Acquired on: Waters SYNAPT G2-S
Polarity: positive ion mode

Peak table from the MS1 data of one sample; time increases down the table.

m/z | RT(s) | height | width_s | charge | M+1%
359.115 | 845 | 4.7e2 | 4 | - | -
515.210 | 845 | 4.5e2 | 10 | - | -
687.289 | 845 | 4.2e2 | 3 | - | -
471.172 | 845 | 4.2e2 | 4 | - | -
268.296 | 845 | 4.1e2 | 19 | - | -
577.241 | 845 | 4.1e2 | 2 | - | -
364.136 | 845 | 4.0e2 | 3 | - | -
532.226 | 845 | 6.0e2 | 3 | - | -
742.352 | 845 | 4.1e2 | 1 | - | -
532.239 | 845 | 8.2e2 | 2 | - | -
564.261 | 845 | 4.9e2 | 4 | - | -
834.411 | 845 | 3.9e2 | 2 | - | -
280.113 | 846 | 5.2e2 | 4 | - | -
787.387 | 846 | 4.7e2 | 1 | - | -
391.147 | 846 | 6.2e2 | 16 | - | -
432.173 | 846 | 7.2e2 | 21 | - | -
752.224 | 846 | 5.3e2 | 9 | - | -
726.362 | 846 | 4.7e2 | 3 | - | -
816.380 | 846 | 5.3e2 | 7 | - | -
577.246 | 847 | 5.9e2 | 3 | - | -
515.205 | 847 | 5.2e2 | 7 | - | -
674.314 | 847 | 6.6e2 | 3 | - | -
745.343 | 847 | 6.3e2 | 8 | - | -
493.223 | 847 | 6.0e2 | 9 | - | -
621.281 | 847 | 4.6e2 | 6 | - | -
467.225 | 847 | 4.1e2 | 15 | - | -
226.105 | 847 | 7.2e2 | 8 | - | -
674.295 | 847 | 4.6e2 | 3 | - | -
730.272 | 847 | 4.1e2 | 9 | - | -
414.165 | 848 | 7.3e2 | 2 | - | -
551.246 | 848 | 4.2e2 | 1 | - | -
696.335 | 848 | 4.0e2 | 2 | - | -
576.262 | 848 | 4.4e2 | 4 | - | -
524.217 | 848 | 4.4e2 | 10 | - | -
675.311 | 848 | 4.2e2 | 3 | - | -
779.377 | 848 | 4.1e2 | 2 | - | -
717.365 | 848 | 4.6e2 | 2 | - | -
434.190 | 848 | 4.3e2 | 4 | - | -
659.241 | 848 | 6.0e2 | 6 | - | -
799.392 | 848 | 5.2e2 | 10 | - | -
